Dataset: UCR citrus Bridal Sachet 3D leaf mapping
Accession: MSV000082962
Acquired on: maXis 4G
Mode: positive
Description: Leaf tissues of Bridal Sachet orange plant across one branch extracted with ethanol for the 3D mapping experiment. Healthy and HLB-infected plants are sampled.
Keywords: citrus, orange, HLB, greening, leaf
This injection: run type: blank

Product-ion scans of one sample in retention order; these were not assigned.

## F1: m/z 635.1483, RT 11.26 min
286.011|34  633.148|999  635.151|323

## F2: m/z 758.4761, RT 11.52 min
89.056|24  157.076|21  199.091|28  233.187|39  239.156|34  243.108|27  244.117|25  259.122|19  260.119|20  262.103|30  274.146|27  287.148|22  331.172|24  331.206|22  346.201|20  359.204|34  375.190|55  391.192|29  403.243|21  419.228|65  420.232|33  422.222|20  463.248|25  507.287|28  523.273|33  525.270|21  603.736|20  625.401|30  685.377|92  685.430|27  738.484|19  754.514|40  754.547|31  755.498|56  756.529|33  758.473|999

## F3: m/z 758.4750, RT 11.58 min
92.942|25  127.034|25  133.084|17  155.065|39  175.103|19  177.097|20  188.063|17  199.100|36  227.123|27  228.120|23  233.187|29  243.131|24  260.130|23  262.124|18  271.150|43  280.218|26  284.271|20  316.203|18  331.169|20  369.192|25  392.186|19  447.253|22  479.238|23  480.246|25  507.262|34  523.265|18  625.401|46  645.345|39  685.356|30  685.391|36  686.372|26  711.423|18  726.913|18  754.520|50  755.539|62  758.475|999

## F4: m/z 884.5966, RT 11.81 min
89.054|255  109.065|66  121.062|219  131.069|84  133.085|300  149.090|87  163.107|72  177.115|99  178.113|108  188.071|96  189.090|75  193.122|63  205.120|63  209.118|105  211.138|129  233.190|267  259.203|138  275.222|90  277.211|162  347.062|81  384.764|78  459.678|63  463.258|81  608.652|72  620.839|66  641.435|63  713.449|381  713.727|117  714.439|90  752.455|72  758.482|114  869.584|78  880.579|150  881.600|75  882.637|63  884.596|999

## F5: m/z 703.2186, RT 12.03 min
89.055|76  167.053|151  168.056|61  191.000|87  207.032|68  223.064|459  224.059|86  225.043|462  226.045|84  233.191|88  265.018|73  266.999|158  268.979|65  277.216|132  281.049|186  283.029|100  285.010|431  297.081|268  299.060|685  300.061|160  301.063|84  341.016|61  355.070|777  356.069|246  357.066|167  359.028|355  360.027|91  361.027|83  371.100|999  372.104|357  373.097|177  429.090|378  430.091|143  445.120|554  446.120|179  447.121|120

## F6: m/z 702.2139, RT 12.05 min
149.046|119  167.054|74  209.009|82  223.062|584  224.067|117  225.042|462  226.043|134  227.035|73  239.096|58  265.021|94  267.003|97  281.047|115  282.060|49  283.033|81  285.008|318  285.051|67  286.008|191  297.078|198  299.063|572  300.065|140  301.060|110  341.017|59  355.071|630  356.068|172  357.064|95  359.028|310  360.028|99  371.101|999  372.105|333  373.101|171  429.087|245  430.092|125  431.092|47  445.123|575  446.120|215  447.118|62

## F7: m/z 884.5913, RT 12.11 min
89.055|149  119.081|71  121.060|37  133.078|149  147.077|139  163.109|86  165.089|49  171.063|40  177.110|105  179.104|36  184.889|37  199.112|45  233.126|42  233.196|62  234.185|32  277.209|50  279.233|49  288.150|49  304.232|36  350.142|37  454.721|45  470.063|36  535.852|36  655.344|52  711.435|49  713.441|142  713.487|42  715.444|58  717.456|37  743.426|34  756.431|37  867.520|40  867.596|52  868.565|110  881.382|36  884.592|999

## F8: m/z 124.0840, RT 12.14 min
124.083|999

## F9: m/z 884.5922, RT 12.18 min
87.061|78  89.056|297  90.060|48  108.085|73  129.984|59  133.084|135  147.078|52  149.096|55  165.105|80  177.120|73  211.131|50  226.958|66  233.194|130  234.188|112  259.235|64  275.240|68  277.220|171  278.228|52  296.986|62  391.190|62  397.258|80  414.748|57  443.314|52  507.250|94  654.862|52  670.424|52  713.445|242  714.440|150  720.495|57  749.238|75  756.441|57  805.274|55  845.517|59  867.564|82  867.603|71  884.594|999

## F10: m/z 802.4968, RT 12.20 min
90.062|23  133.082|52  145.098|24  155.064|25  170.093|27  175.090|25  186.090|31  199.100|52  213.910|28  233.186|50  246.108|45  252.881|25  257.136|24  259.118|23  286.812|25  287.137|24  317.206|31  319.226|26  331.170|39  331.233|22  375.209|49  444.269|29  463.220|31  493.331|24  523.270|32  552.310|28  567.301|81  583.895|25  643.351|23  729.392|35  798.539|140  798.961|24  799.457|28  799.544|140  800.556|31  802.500|999

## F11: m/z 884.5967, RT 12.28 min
89.059|65  91.046|44  91.070|61  113.053|65  117.068|65  121.061|216  133.080|143  153.086|50  163.073|105  165.087|50  177.089|46  177.108|141  184.882|50  233.188|291  234.190|57  245.192|57  248.955|52  259.198|59  277.217|230  297.103|52  319.234|46  333.157|46  355.197|52  407.103|48  465.041|46  495.230|46  546.671|42  578.286|52  713.441|398  714.449|260  757.521|48  758.482|46  867.560|67  868.578|97  882.600|44  884.597|999

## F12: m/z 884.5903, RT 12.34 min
87.041|65  118.075|49  121.062|53  131.068|69  133.084|283  149.087|44  149.102|59  165.088|129  177.109|47  199.097|61  205.162|44  221.138|113  233.187|158  234.197|42  235.138|42  255.155|51  277.219|243  278.216|47  329.246|42  436.221|61  441.313|44  520.793|47  691.955|49  713.451|156  714.455|129  730.422|69  757.493|87  779.538|42  795.245|42  861.739|42  867.569|125  868.517|61  868.585|53  869.576|44  871.677|53  884.597|999

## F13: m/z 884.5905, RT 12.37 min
89.059|65  121.059|88  129.057|44  133.085|307  147.067|44  148.084|44  159.149|55  161.117|90  165.089|116  171.063|38  177.118|38  196.939|55  229.097|61  233.189|179  234.186|61  277.212|158  278.230|55  284.812|34  287.041|84  303.237|53  311.290|59  321.238|50  342.109|34  579.329|36  589.547|36  591.069|40  595.347|82  713.442|271  714.441|71  715.466|34  786.393|38  801.517|38  819.483|36  867.555|158  868.559|38  884.592|999

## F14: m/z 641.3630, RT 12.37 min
145.905|31  147.083|33  149.095|42  184.888|22  200.863|44  216.974|26  233.203|31  275.105|31  300.203|20  344.803|37  414.775|20  424.719|26  425.776|40  456.278|48  581.355|17  592.878|23  610.860|37  637.869|39  638.459|26  639.375|166  639.431|25  641.371|999

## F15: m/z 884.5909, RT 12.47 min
87.041|59  89.054|152  114.138|44  119.046|47  119.080|47  121.060|110  133.083|302  159.113|49  165.085|150  203.128|49  209.122|49  220.120|47  233.187|522  235.202|49  259.196|47  271.131|51  277.213|381  278.222|49  309.183|51  311.283|47  376.802|51  391.779|56  405.266|77  428.231|70  437.985|75  479.252|49  581.364|65  713.436|379  714.458|182  716.436|63  777.431|51  854.460|63  868.647|49  881.516|63  882.601|49  884.590|999

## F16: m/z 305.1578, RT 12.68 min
214.927|55  303.141|99  305.156|999

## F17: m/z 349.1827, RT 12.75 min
284.813|79  305.160|96  347.163|284  349.186|999

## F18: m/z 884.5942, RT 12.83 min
89.052|98  107.067|63  118.971|49  121.061|69  133.078|175  159.123|53  171.058|63  177.125|61  184.978|51  186.055|47  205.047|80  209.106|57  211.124|53  233.130|59  233.187|69  234.192|65  259.202|79  265.165|55  277.213|77  361.234|47  391.183|71  463.251|47  485.281|49  580.877|59  581.375|53  713.445|938  713.506|106  714.453|147  715.440|141  757.478|131  830.430|45  867.569|196  868.578|88  881.394|43  882.143|51  884.590|999

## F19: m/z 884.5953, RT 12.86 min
87.037|47  89.054|62  115.049|60  133.081|161  135.075|45  147.074|69  156.946|58  166.089|45  167.106|37  175.097|88  184.889|47  232.090|56  232.178|37  233.182|148  253.141|86  277.218|111  296.241|37  361.230|52  391.201|43  479.252|43  522.774|49  582.387|41  668.413|41  669.426|67  709.882|39  713.444|656  714.442|377  715.455|81  744.051|43  757.484|52  802.622|39  812.777|41  867.104|39  867.590|107  881.259|45  884.593|999

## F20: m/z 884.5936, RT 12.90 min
87.041|130  89.056|232  95.045|50  121.072|54  133.080|111  149.133|48  157.079|56  175.094|80  178.103|54  189.086|48  231.171|56  231.208|76  233.189|263  234.194|106  243.093|61  275.237|54  277.211|78  278.209|56  285.789|54  306.097|50  311.289|59  353.812|87  440.966|65  560.513|65  608.612|54  625.317|50  649.608|70  669.414|106  713.446|812  714.445|380  715.462|91  788.858|54  867.529|50  867.572|72  880.962|67  884.595|999

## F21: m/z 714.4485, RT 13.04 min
89.053|15  171.061|14  199.093|14  243.119|29  287.147|26  375.198|27  376.199|14  391.195|26  463.255|18  479.245|23  641.349|16  710.491|27  711.508|30  714.447|999

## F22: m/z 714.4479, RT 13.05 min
155.062|13  171.059|24  199.091|29  229.105|16  233.186|27  278.215|15  287.145|40  303.138|21  304.147|13  391.193|23  435.222|14  463.256|17  479.245|23  480.252|14  642.354|17  711.495|46  714.448|999

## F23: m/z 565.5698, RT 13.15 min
89.055|51  90.972|34  155.030|42  230.062|45  279.210|42  281.292|162  282.280|972  283.283|307  284.291|31  299.308|259  300.294|119  309.325|259  310.311|922  311.313|246  311.987|31  321.245|32  327.341|146  347.166|31  375.176|31  494.311|48  495.253|35  547.334|31  562.389|48  563.376|34  563.680|37  565.571|999

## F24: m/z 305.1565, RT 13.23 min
80.947|112  113.058|77  212.235|101  303.087|87  303.137|112  305.156|999

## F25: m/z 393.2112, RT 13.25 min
90.964|47  222.080|39  277.073|60  344.776|34  393.214|999

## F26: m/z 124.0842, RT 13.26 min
123.092|55  123.961|238  123.981|151  124.084|999

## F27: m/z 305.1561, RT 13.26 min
80.945|51  210.988|58  303.108|76  303.147|141  305.157|999

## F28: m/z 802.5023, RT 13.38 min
155.063|50  172.064|15  175.091|20  175.145|21  185.074|18  199.096|23  217.070|21  233.094|22  234.197|28  243.123|25  245.109|15  262.085|15  269.249|33  271.148|43  273.145|19  279.160|19  287.145|26  331.175|33  375.214|19  376.198|17  391.196|27  435.211|29  463.241|19  464.239|17  551.303|59  567.308|26  669.406|69  670.445|20  731.390|24  743.410|36  797.611|22  798.544|86  799.491|20  799.537|37  800.511|49  802.500|999

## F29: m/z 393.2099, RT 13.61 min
190.895|118  226.957|91  235.013|48  319.145|91  351.004|85  355.915|91  391.197|103  393.212|999

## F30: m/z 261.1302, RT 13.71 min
169.113|83  203.001|105  261.128|999

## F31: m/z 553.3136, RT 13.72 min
89.055|42  133.081|42  147.051|44  148.934|50  158.964|42  170.030|48  178.902|30  197.031|34  203.103|44  215.087|46  216.001|32  264.936|34  272.864|40  277.079|32  294.915|34  302.820|34  315.194|28  351.802|60  362.236|44  370.999|30  408.266|28  439.926|26  442.919|44  494.304|62  522.322|106  523.206|56  547.339|50  550.602|56  550.646|96  551.287|132  551.321|227  551.609|36  553.319|999

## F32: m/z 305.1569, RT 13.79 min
90.973|65  285.890|28  303.103|39  303.141|179  305.156|999

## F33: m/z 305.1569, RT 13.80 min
107.963|54  154.966|40  163.904|61  212.234|56  238.910|30  249.145|33  303.140|199  305.158|999

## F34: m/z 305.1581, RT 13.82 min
80.944|68  90.972|41  107.961|28  303.142|153  305.157|999

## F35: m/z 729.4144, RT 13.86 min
89.976|20  158.964|19  184.890|22  191.126|21  203.020|31  204.154|25  218.924|17  220.954|14  226.944|19  283.263|56  284.258|15  353.855|15  355.177|24  380.062|20  387.227|15  390.265|19  393.276|20  421.846|28  465.905|17  500.805|21  517.894|17  519.257|20  529.864|30  581.339|20  659.329|15  669.420|56  669.998|25  670.432|31  725.484|18  725.944|16  726.584|36  727.308|33  727.405|103  727.525|17  727.548|22  729.424|999

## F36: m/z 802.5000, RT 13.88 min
133.088|18  143.045|19  156.960|18  158.020|19  171.076|23  183.167|18  218.165|23  233.193|29  262.111|23  271.152|73  273.186|20  277.213|21  278.071|25  315.175|47  331.177|32  331.861|22  358.177|19  391.199|25  435.214|44  479.239|37  480.266|22  551.309|85  567.312|18  596.336|27  669.426|70  670.419|21  714.456|39  715.454|36  729.410|41  730.435|28  781.537|21  797.412|21  798.550|62  798.630|31  799.562|32  802.497|999

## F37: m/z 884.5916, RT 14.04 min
89.057|172  121.061|50  133.084|130  162.996|55  171.061|73  173.099|57  177.110|180  226.953|48  233.191|166  246.104|63  259.203|80  277.222|55  313.016|52  336.913|55  351.036|50  354.223|48  414.943|61  419.231|63  436.189|55  522.323|52  552.920|57  567.302|50  580.847|55  581.367|50  625.404|90  661.050|63  713.447|510  714.451|128  715.460|61  757.467|128  758.472|71  831.479|57  868.607|67  881.583|50  882.624|76  884.597|999

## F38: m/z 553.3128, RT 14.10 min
103.037|31  216.928|23  221.077|30  273.127|23  279.070|52  290.930|30  295.895|21  301.050|40  352.902|16  361.231|24  388.840|18  428.498|32  432.154|17  436.013|34  446.982|31  456.257|42  479.228|16  497.315|17  508.990|34  522.307|31  533.288|24  533.339|25  547.320|28  550.634|141  551.224|27  551.317|171  551.611|51  553.318|999

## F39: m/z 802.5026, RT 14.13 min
89.058|32  171.063|17  175.094|17  179.108|28  199.098|20  226.957|29  232.087|17  234.191|22  235.201|20  243.118|41  259.110|17  262.097|23  271.156|21  287.140|22  302.705|16  375.203|25  391.194|19  419.237|22  435.211|18  463.253|17  507.275|21  514.295|16  551.314|19  669.413|64  670.439|30  713.448|63  714.450|22  729.404|34  730.387|26  745.442|16  798.489|22  798.540|63  799.485|21  799.547|33  800.540|17  802.497|999

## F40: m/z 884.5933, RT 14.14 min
89.054|193  91.051|71  95.082|88  107.040|77  133.083|159  146.141|91  165.090|85  177.127|139  217.951|68  233.192|301  234.197|139  240.975|71  259.201|77  277.213|196  331.179|94  375.897|74  403.228|102  441.226|94  455.056|77  551.352|68  611.144|71  625.395|82  669.385|74  711.813|68  712.866|74  713.441|517  714.442|312  715.404|150  715.442|77  715.481|68  716.452|153  718.194|71  749.051|77  757.465|162  863.046|71  884.599|999
